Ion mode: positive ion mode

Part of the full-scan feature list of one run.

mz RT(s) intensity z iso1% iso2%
102.132 992 3.0e1 - - -
693.467 992 2.8e1 - - -
653.668 992 2.5e1 - - -
559.503 992 2.4e1 - - -
487.366 992 2.2e1 - - -
336.321 992 1.7e1 - - -
338.349 993 5.6e1 - - -
619.605 993 5.2e1 - - -
690.685 993 5.0e1 - - -
644.621 993 4.8e1 - - -
647.619 993 4.7e1 - - -
672.636 993 4.5e1 - - -
744.727 993 2.6e1 - - -
624.216 993 1.9e1 - - -
504.470 993 1.4e1 - - -
760.785 993 1.2e1 - - -
610.626 993 6.2e1 - - -
595.596 993 5.8e1 - - -
677.671 993 4.3e1 - - -
694.706 993 4.1e1 - - -
540.558 993 3.8e1 - - -
139.994 993 2.3e1 - - -
171.154 993 1.3e1 - - -
593.584 994 5.4e1 - - -
630.598 994 5.3e1 - - -
631.595 994 5.0e1 - - -
688.678 994 4.7e1 - - -
146.986 994 4.4e1 - - -
637.643 994 4.1e1 - - -
537.528 994 3.3e1 - - -
583.612 994 3.1e1 - - -
707.693 994 2.6e1 - - -
639.566 994 2.5e1 - - -
495.471 994 2.3e1 - - -
528.563 994 2.0e1 - - -
250.182 994 1.6e1 - - -
621.611 994 5.2e1 - - -
691.684 994 3.0e1 - - -
712.676 994 2.9e1 - - -
143.962 994 2.4e1 - - -
384.355 994 1.6e1 - - -
396.337 994 9.8e0 - - -
575.527 995 3.9e1 - - -
357.267 995 3.7e1 - - -
494.473 995 3.1e1 - - -
519.469 995 2.1e1 - - -
105.959 995 1.9e1 - - -
751.526 995 1.8e1 - - -
415.305 995 1.8e1 - - -
186.990 995 1.2e1 - - -
562.540 995 5.3e1 - - -
617.587 995 4.6e1 - - -
612.195 995 3.2e1 - - -
531.471 995 2.8e1 - - -
498.512 995 2.6e1 - - -
602.564 996 5.2e1 - - -
581.589 996 4.5e1 - - -
626.592 996 4.4e1 - - -
561.525 996 3.7e1 - - -
313.246 996 2.9e1 - - -
429.323 996 2.5e1 - - -
742.701 996 2.4e1 - - -
729.671 996 2.0e1 - - -
607.598 996 5.2e1 - - -
662.673 996 4.9e1 - - -
574.534 996 4.6e1 - - -
510.502 996 3.9e1 - - -
551.536 996 3.7e1 - - -
539.533 996 3.3e1 - - -
746.739 996 3.0e1 - - -
685.649 996 2.9e1 - - -
136.025 996 1.8e1 - - -
616.583 997 5.7e1 - - -
658.619 997 5.0e1 - - -
656.622 997 4.7e1 - - -
643.594 997 3.7e1 - - -
529.437 997 3.5e1 - - -
679.697 997 3.3e1 - - -
730.709 997 2.7e1 - - -
764.546 997 2.0e1 - - -
112.087 997 1.0e1 - - -
615.570 998 4.4e1 - - -
694.683 998 3.8e1 - - -
682.631 998 3.2e1 - - -
399.316 998 2.9e1 - - -
103.958 998 2.7e1 - - -
380.343 998 2.2e1 - - -
528.429 998 1.8e1 - - -
516.433 998 1.2e1 - - -
644.611 998 4.9e1 - - -
603.571 998 4.9e1 - - -
647.628 998 4.7e1 - - -
548.524 998 4.5e1 - - -
522.506 998 3.9e1 - - -
627.577 998 3.4e1 - - -
628.593 998 3.2e1 - - -
477.428 998 1.7e1 - - -
577.549 999 4.6e1 - - -
670.622 999 3.6e1 - - -
528.547 999 2.2e1 - - -
105.954 999 1.3e1 - - -
534.504 999 4.0e1 - - -
645.618 999 3.4e1 - - -
639.639 999 3.2e1 - - -
520.487 999 3.0e1 - - -
584.499 999 2.6e1 - - -
506.480 999 2.5e1 - - -
556.584 999 2.4e1 - - -
633.625 1000 3.7e1 - - -
401.293 1000 3.6e1 - - -
544.485 1000 3.1e1 - - -
103.960 1000 2.5e1 - - -
521.489 1000 2.3e1 - - -
327.253 1000 1.9e1 - - -
524.522 1000 4.9e1 - - -
660.651 1000 4.7e1 - - -
617.568 1000 4.0e1 - - -
512.524 1000 3.4e1 - - -
495.478 1000 1.8e1 - - -
338.350 1001 4.9e1 - - -
651.663 1001 4.6e1 - - -
805.564 1001 4.4e1 - - -
510.514 1001 3.5e1 - - -
494.480 1001 2.1e1 - - -
746.754 1001 1.9e1 - - -
579.566 1001 5.0e1 - - -
357.269 1001 4.2e1 - - -
535.493 1001 3.5e1 - - -
508.494 1001 3.4e1 - - -
556.478 1001 2.1e1 - - -
627.555 1001 2.0e1 - - -
398.334 1001 1.0e1 - - -
607.603 1002 5.6e1 - - -
670.621 1002 4.4e1 - - -
496.490 1002 2.6e1 - - -
358.282 1002 1.2e1 - - -
105.958 1002 9.9e0 - - -
610.634 1002 5.5e1 - - -
401.296 1002 3.7e1 - - -
654.597 1002 3.4e1 - - -
570.605 1002 2.7e1 - - -
699.647 1002 2.2e1 - - -
635.626 1003 6.1e1 - - -
640.582 1003 2.6e1 - - -
480.443 1003 2.4e1 - - -
527.551 1003 1.2e1 - - -
789.644 1003 9.3e0 - - -
602.568 1003 5.2e1 - - -
548.522 1003 5.0e1 - - -
567.572 1003 4.5e1 - - -
645.611 1003 3.5e1 - - -
512.417 1003 1.8e1 - - -
754.722 1003 1.7e1 - - -
139.990 1003 1.4e1 - - -
647.628 1004 5.3e1 - - -
614.560 1004 5.2e1 - - -
560.527 1004 4.1e1 - - -
661.638 1004 3.8e1 - - -
675.664 1004 3.6e1 - - -
549.527 1004 3.1e1 - - -
445.319 1004 2.4e1 - - -
102.088 1004 2.3e1 - - -
590.575 1004 6.2e1 - - -
621.625 1004 4.8e1 - - -
563.546 1004 4.3e1 - - -
555.566 1004 2.8e1 - - -
641.594 1004 2.6e1 - - -
523.498 1004 2.3e1 - - -
490.444 1004 1.6e1 - - -
581.582 1005 4.9e1 - - -
573.525 1005 3.7e1 - - -
682.649 1005 3.7e1 - - -
217.111 1005 2.9e1 - - -
730.706 1005 2.8e1 - - -
102.127 1005 2.5e1 - - -
112.017 1005 1.3e1 - - -
474.366 1005 8.1e0 - - -
639.669 1005 3.0e1 - - -
487.382 1005 2.9e1 - - -
597.524 1005 2.4e1 - - -
671.624 1006 3.2e1 - - -
570.601 1006 3.1e1 - - -
587.532 1006 2.9e1 - - -
493.448 1006 1.7e1 - - -
500.526 1006 1.7e1 - - -
502.440 1006 1.6e1 - - -
644.613 1006 6.2e1 - - -
591.568 1006 4.9e1 - - -
657.612 1006 3.7e1 - - -
586.538 1006 3.4e1 - - -
529.456 1006 2.6e1 - - -
664.666 1007 6.1e1 - - -
678.674 1007 5.6e1 - - -
658.629 1007 5.4e1 - - -
540.551 1007 4.8e1 - - -
629.581 1007 4.2e1 - - -
680.693 1007 4.1e1 - - -
512.530 1007 3.9e1 - - -
436.358 1007 3.8e1 - - -
683.628 1007 2.7e1 - - -
335.286 1007 1.6e1 - - -
631.604 1007 5.3e1 - - -
635.637 1007 5.0e1 - - -
676.673 1007 4.7e1 - - -
628.584 1007 4.6e1 - - -
589.552 1007 3.9e1 - - -
534.502 1007 3.7e1 - - -
703.701 1007 3.4e1 - - -
494.464 1007 2.7e1 - - -
484.497 1007 2.3e1 - - -
555.586 1007 1.9e1 - - -
495.475 1007 1.4e1 - - -
499.520 1007 9.2e0 - - -
633.616 1008 5.9e1 - - -
182.193 1008 5.7e1 - - -
630.606 1008 5.6e1 - - -
601.544 1008 4.4e1 - - -
526.534 1008 4.2e1 - - -
522.514 1008 4.1e1 - - -
549.519 1008 3.7e1 - - -
687.652 1008 3.1e1 - - -
445.323 1008 3.0e1 - - -
697.656 1008 2.2e1 - - -
492.452 1008 2.0e1 - - -
690.673 1008 4.8e1 - - -
652.666 1008 4.7e1 - - -
603.555 1008 4.7e1 - - -
399.323 1008 4.0e1 - - -
573.511 1008 3.5e1 - - -
508.497 1008 3.4e1 - - -
546.511 1008 3.1e1 - - -
669.624 1008 3.0e1 - - -
511.503 1008 2.9e1 - - -
652.683 1009 5.3e1 - - -
674.663 1009 5.1e1 - - -
600.545 1009 4.7e1 - - -
663.487 1009 3.0e1 - - -
273.178 1009 2.4e1 - - -
513.532 1009 1.9e1 - - -
424.367 1009 1.7e1 - - -
643.602 1009 4.3e1 - - -
700.662 1009 3.5e1 - - -
494.473 1009 2.9e1 - - -
473.358 1009 2.4e1 - - -
615.570 1010 3.8e1 - - -
601.559 1010 3.6e1 - - -
537.528 1010 3.3e1 - - -
696.649 1010 2.9e1 - - -
484.398 1010 2.4e1 - - -
658.619 1010 6.3e1 - - -
660.640 1010 6.0e1 - - -
562.541 1010 5.4e1 - - -
565.556 1010 5.1e1 - - -
712.670 1010 3.1e1 - - -
691.673 1010 2.9e1 - - -
719.546 1010 2.8e1 - - -
385.306 1010 2.7e1 - - -
355.286 1010 1.7e1 - - -
407.346 1010 1.6e1 - - -
481.448 1010 1.4e1 - - -
647.637 1011 5.2e1 - - -
694.698 1011 3.3e1 - - -
533.492 1011 2.7e1 - - -
467.433 1011 1.4e1 - - -
393.301 1011 4.8e1 - - -
537.171 1011 2.4e1 - - -
105.958 1011 1.5e1 - - -
457.350 1011 1.4e1 - - -
589.552 1012 4.5e1 - - -
563.530 1012 4.1e1 - - -
357.276 1012 4.0e1 - - -
496.488 1012 3.4e1 - - -
728.630 1012 2.4e1 - - -
498.513 1012 2.4e1 - - -
518.453 1012 2.2e1 - - -
579.572 1012 4.5e1 - - -
651.670 1012 4.4e1 - - -
704.701 1012 3.9e1 - - -
584.612 1012 3.9e1 - - -
522.514 1012 3.8e1 - - -
655.582 1012 3.0e1 - - -
371.294 1012 2.8e1 - - -
562.552 1013 5.5e1 - - -
619.597 1013 5.3e1 - - -
637.646 1013 5.0e1 - - -
573.512 1013 3.1e1 - - -
520.497 1013 2.8e1 - - -
556.588 1013 2.7e1 - - -
313.243 1013 2.5e1 - - -
480.455 1013 1.9e1 - - -
623.624 1013 4.9e1 - - -
627.573 1013 3.6e1 - - -
599.545 1013 3.3e1 - - -
705.706 1013 2.9e1 - - -
715.657 1013 2.4e1 - - -
491.443 1013 1.4e1 - - -
663.655 1014 3.9e1 - - -
532.488 1014 3.4e1 - - -
710.668 1014 3.1e1 - - -
555.567 1014 2.6e1 - - -
605.587 1014 6.0e1 - - -
603.567 1014 5.1e1 - - -
560.520 1014 4.5e1 - - -
537.517 1014 4.1e1 - - -
415.293 1014 2.6e1 - - -
749.713 1014 1.7e1 - - -
602.559 1015 5.8e1 - - -
630.603 1015 5.6e1 - - -
524.520 1015 5.1e1 - - -
690.694 1015 4.7e1 - - -
563.536 1015 4.1e1 - - -
657.618 1015 3.8e1 - - -
683.636 1015 3.4e1 - - -
732.705 1015 3.0e1 - - -
385.297 1015 2.9e1 - - -
445.331 1015 2.9e1 - - -
429.328 1015 2.4e1 - - -
338.353 1015 5.7e1 - - -
666.691 1015 4.7e1 - - -
575.536 1015 4.2e1 - - -
525.526 1015 3.1e1 - - -
687.649 1015 2.6e1 - - -
273.167 1015 2.4e1 - - -
112.091 1015 1.3e1 - - -
589.546 1016 6.1e1 - - -
553.562 1016 3.8e1 - - -
534.501 1016 3.8e1 - - -
401.293 1016 3.6e1 - - -
521.492 1016 3.0e1 - - -
518.478 1016 2.4e1 - - -
111.020 1016 1.9e1 - - -
482.407 1016 1.8e1 - - -
554.567 1016 5.1e1 - - -
522.503 1016 4.9e1 - - -
690.688 1016 4.9e1 - - -
536.527 1016 4.7e1 - - -
625.658 1016 3.4e1 - - -
424.376 1016 2.2e1 - - -
527.539 1016 1.8e1 - - -
129.989 1016 1.7e1 - - -
630.592 1017 6.2e1 - - -
666.670 1017 5.6e1 - - -
674.656 1017 5.6e1 - - -
751.546 1017 3.0e1 - - -
653.707 1017 1.6e1 - - -
499.395 1017 1.5e1 - - -
515.435 1017 1.3e1 - - -
579.566 1017 6.1e1 - - -
643.597 1017 3.3e1 - - -
520.489 1017 3.2e1 - - -
624.648 1018 6.0e1 - - -
645.610 1018 4.5e1 - - -
617.594 1018 4.5e1 - - -
659.619 1018 4.5e1 - - -
603.573 1018 4.4e1 - - -
670.631 1018 3.8e1 - - -
597.622 1018 3.1e1 - - -
136.022 1018 1.8e1 - - -
149.936 1018 1.0e1 - - -
672.638 1018 5.2e1 - - -
633.629 1018 4.8e1 - - -
627.570 1018 2.5e1 - - -
505.455 1018 1.8e1 - - -
616.595 1019 5.6e1 - - -
588.559 1019 4.9e1 - - -
523.510 1019 3.3e1 - - -
507.468 1019 2.1e1 - - -
149.026 1019 1.4e1 - - -
673.651 1019 3.1e1 - - -
717.575 1019 1.8e1 - - -
585.629 1020 1.1e1 - - -
284.186 1020 5.0e1 - - -
193.163 1020 3.4e1 - - -
703.700 1021 3.0e1 - - -
211.176 1021 2.5e1 - - -
577.392 1021 1.2e1 - - -
674.670 1021 5.6e1 - - -
954.624 1021 5.2e1 1 73 -
374.307 1021 4.1e1 - - -
584.618 1021 3.0e1 - - -
531.394 1021 2.9e1 - - -
175.153 1021 2.8e1 - - -
528.452 1021 2.6e1 - - -
489.348 1021 2.5e1 - - -
393.312 1021 2.5e1 - - -
653.686 1021 2.2e1 - - -
526.433 1021 2.2e1 - - -
182.195 1022 5.9e1 - - -
691.688 1022 3.0e1 - - -
529.436 1022 2.1e1 - - -
617.594 1022 5.8e1 - - -
663.662 1022 5.4e1 - - -
569.576 1022 3.7e1 - - -
561.514 1022 3.6e1 - - -
521.475 1022 3.3e1 - - -
619.459 1022 2.7e1 - - -
893.500 1022 1.9e1 - - -
647.634 1023 5.7e1 - - -
603.562 1023 5.2e1 - - -
613.539 1023 4.4e1 - - -
